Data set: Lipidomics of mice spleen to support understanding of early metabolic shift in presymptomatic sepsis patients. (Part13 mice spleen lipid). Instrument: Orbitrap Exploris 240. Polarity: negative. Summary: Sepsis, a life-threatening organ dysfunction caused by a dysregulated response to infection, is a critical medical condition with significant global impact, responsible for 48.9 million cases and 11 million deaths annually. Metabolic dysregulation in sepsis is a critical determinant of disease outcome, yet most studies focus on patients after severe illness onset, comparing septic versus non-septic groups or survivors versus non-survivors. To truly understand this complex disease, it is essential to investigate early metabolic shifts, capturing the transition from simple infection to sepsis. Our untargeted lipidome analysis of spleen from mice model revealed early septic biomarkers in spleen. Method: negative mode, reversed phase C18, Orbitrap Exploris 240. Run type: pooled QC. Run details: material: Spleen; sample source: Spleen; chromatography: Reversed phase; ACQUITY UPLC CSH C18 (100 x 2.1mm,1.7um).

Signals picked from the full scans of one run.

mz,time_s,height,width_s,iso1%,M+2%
255.822,615,2.2e5,39,-,-
858.612,615,1.1e5,20,21,-
1140.154,615,9.0e4,10,107,56
1025.161,617,6.5e5,11,100,98
207.837,617,4.9e5,37,-,-
774.543,619,1.3e5,16,-,-
297.869,619,9.9e4,37,-,-
508.876,619,9.6e4,37,-,-
926.080,621,2.7e5,7,69,108
218.817,621,9.9e4,36,-,-
938.109,622,2.0e5,7,52,-
736.528,623,5.5e5,11,44,12
917.185,623,3.0e5,8,84,65
1006.124,623,9.1e4,7,96,-
936.110,624,2.2e5,7,70,-
988.044,624,1.9e5,6,72,58
996.080,624,1.7e5,7,66,86
986.045,624,1.5e5,8,83,-
1008.120,624,1.0e5,8,45,60
904.152,625,2.2e5,5,65,53
922.077,625,1.8e5,6,79,97
977.155,625,1.5e5,8,86,64
818.568,625,1.1e5,9,-,-
502.859,625,9.4e4,39,-,-
790.615,625,9.3e4,9,-,-
903.152,625,2.3e5,7,-,-
1129.109,625,2.3e5,5,-,-
1023.204,625,9.7e4,12,61,-
887.487,626,1.0e5,5,-,-
943.183,626,9.2e4,8,-,-
817.157,627,4.4e5,8,71,62
762.566,627,3.5e5,10,45,-
1032.470,627,3.1e5,14,-,-
1086.129,627,2.5e5,9,88,60
1085.127,627,1.9e5,8,-,-
1111.106,627,4.1e5,16,-,-
907.207,627,3.4e5,9,92,69
965.195,627,1.9e5,8,85,86
727.107,627,1.8e5,9,61,59
1100.460,627,1.3e5,13,-,-
1138.145,627,1.3e5,12,-,-
1093.440,627,1.0e5,12,-,-
965.487,628,4.3e5,11,37,-
851.511,628,2.5e5,12,-,-
912.467,628,2.4e5,9,53,44
789.612,628,1.9e5,10,-,-
980.458,628,1.9e5,11,-,-
932.106,628,1.7e5,8,71,-
1162.428,628,1.4e5,12,-,-
1131.118,628,1.4e5,16,-,-
970.438,628,1.3e5,10,-,-
789.144,628,1.1e5,9,60,-
1071.215,628,1.0e5,12,-,-
489.829,628,8.9e4,38,-,-
1026.446,629,3.5e5,12,54,-
1129.178,629,3.1e5,10,48,-
880.520,629,2.7e5,12,-,-
461.116,629,1.7e5,10,-,-
1123.177,629,1.7e5,10,-,-
900.518,629,1.3e5,12,-,-
1207.169,629,1.1e5,16,-,-
1115.060,629,9.5e4,10,-,-
462.117,629,9.3e4,5,-,-
1051.249,629,6.5e5,10,-,-
240.059,629,6.0e5,9,-,-
1094.441,629,2.4e5,12,51,-
1144.083,629,2.3e5,18,71,45
1145.198,629,2.1e5,12,104,108
1069.217,629,2.1e5,11,-,-
829.534,629,1.8e5,9,47,-
1139.144,629,1.7e5,12,-,-
955.459,629,1.3e5,10,-,-
201.071,629,1.2e5,10,-,-
1156.411,629,1.2e5,7,-,-
971.508,629,1.2e5,13,74,-
1133.123,629,1.1e5,14,-,-
227.492,629,1.0e5,12,-,-
850.500,630,3.6e5,11,-,-
1174.151,630,3.1e5,11,110,98
1140.084,630,2.2e5,15,-,-
1055.245,630,2.2e5,10,-,-
892.484,630,1.7e5,8,-,-
957.464,630,1.3e5,12,-,-
1154.131,630,1.3e5,10,109,-
1151.127,630,1.2e5,10,106,-
1061.229,630,1.2e5,9,-,-
1060.233,630,9.8e4,8,-,-
1255.186,630,9.8e4,6,-,-
953.471,630,9.7e4,8,-,-
803.196,630,9.6e4,6,-,-
1158.148,630,9.6e4,12,88,-
1072.142,630,8.9e4,9,-,-
297.047,630,5.1e5,9,26,18
203.087,630,4.3e5,13,-,-
241.056,630,3.8e5,10,-,-
225.025,630,3.6e5,8,-,-
864.506,630,3.5e5,11,-,-
886.484,630,2.9e5,10,-,-
1113.149,630,2.6e5,12,-,-
911.462,630,2.3e5,8,-,-
1137.244,630,2.1e5,8,100,103
1112.147,630,2.0e5,12,-,-
1033.473,630,2.0e5,9,-,-
928.514,630,1.9e5,14,-,-
1050.252,630,1.8e5,10,-,-
918.486,630,1.7e5,12,55,-
881.522,630,1.6e5,10,48,-
1048.237,630,1.6e5,8,-,-
1087.422,630,1.5e5,10,-,-
1130.111,630,1.4e5,20,-,-
1068.221,630,1.3e5,12,-,-
996.501,630,1.2e5,11,-,-
948.507,630,1.2e5,12,67,-
1048.446,630,1.2e5,12,-,-
1080.177,630,1.1e5,5,76,-
872.494,630,1.0e5,9,-,-
899.506,630,9.7e4,6,-,-
1164.123,631,5.3e5,13,-,-
1142.084,631,3.0e5,18,-,-
203.074,631,1.7e5,10,-,-
1087.251,631,1.2e5,9,57,-
986.473,631,9.7e4,10,-,-
909.472,631,9.3e4,12,-,-
1166.121,632,6.4e5,13,69,-
824.497,632,4.2e5,12,58,48
224.027,632,3.8e5,9,-,-
954.456,632,1.9e5,12,-,-
970.500,632,1.8e5,14,-,-
1103.116,632,1.6e5,16,-,-
1122.178,632,1.6e5,10,-,-
981.466,632,1.4e5,10,64,-
1150.125,632,1.3e5,11,-,-
491.359,632,1.1e5,10,-,-
1132.120,632,1.1e5,11,-,-
1253.180,632,1.1e5,8,-,-
1056.246,632,1.1e5,12,-,-
1047.240,632,3.1e5,10,-,-
316.075,632,1.2e5,6,-,-
1022.446,632,1.2e5,10,71,-
1070.217,632,1.2e5,11,-,-
929.517,632,1.2e5,11,-,-
1182.126,632,1.1e5,14,-,-
1086.249,632,1.1e5,12,-,-
1010.476,632,1.0e5,11,-,-
956.455,632,9.9e4,11,-,-
948.455,632,9.5e4,9,-,-
1155.410,632,9.5e4,8,-,-
958.468,632,8.9e4,10,-,-
1165.123,633,4.9e5,12,-,-
865.509,633,2.1e5,12,-,-
1143.084,633,2.1e5,18,-,-
852.515,633,1.6e5,12,-,-
887.480,633,1.3e5,6,-,-
1141.228,633,1.1e5,13,-,-
1069.144,633,1.0e5,4,-,-
1156.134,633,9.6e4,12,-,-
1027.169,634,1.3e5,10,79,-
810.525,634,1.3e5,14,-,-
1122.129,634,1.2e5,9,-,-
1071.145,634,9.5e4,10,-,-
1255.182,634,9.2e4,5,-,-
1025.170,634,1.6e5,7,-,-
1102.116,634,1.5e5,14,-,-
1141.084,634,1.5e5,18,-,-
1137.145,634,1.4e5,16,-,-
1027.144,634,9.4e4,4,70,-
861.544,636,1.1e5,11,-,-
795.563,636,1.0e5,8,-,-
774.543,636,9.4e4,11,-,-
1208.167,636,9.0e4,17,-,-
595.101,636,1.5e5,10,-,-
596.102,636,1.1e5,6,-,-
1129.110,637,1.7e5,11,-,-
581.526,637,1.1e5,12,32,-
1112.098,638,9.2e4,11,-,-
840.612,638,3.3e5,13,55,-
860.541,638,2.0e5,10,-,-
922.512,638,1.4e5,10,49,-
1128.111,639,9.0e4,7,-,-
864.612,640,1.0e5,12,61,-
893.155,641,1.7e5,12,77,68
584.526,643,1.9e5,10,41,-
966.195,643,1.5e5,13,-,-
894.538,651,9.8e4,11,-,-
866.627,652,1.9e5,13,54,17
832.567,654,1.8e5,13,51,15
810.526,656,4.1e5,11,43,-
818.591,656,1.5e5,23,-,-
940.484,656,1.5e5,11,-,-
878.514,656,1.2e5,10,46,-
856.606,656,6.8e5,12,-,-
872.497,656,2.4e5,11,50,-
776.340,656,1.4e5,11,48,97
743.139,656,1.3e5,9,70,50
858.617,656,9.1e4,9,-,-
308.908,658,1.5e5,150,-,-
744.545,658,5.3e5,11,22,-
857.610,658,3.4e5,13,-,-
924.593,658,8.9e4,10,46,-
769.557,660,1.3e5,13,30,-
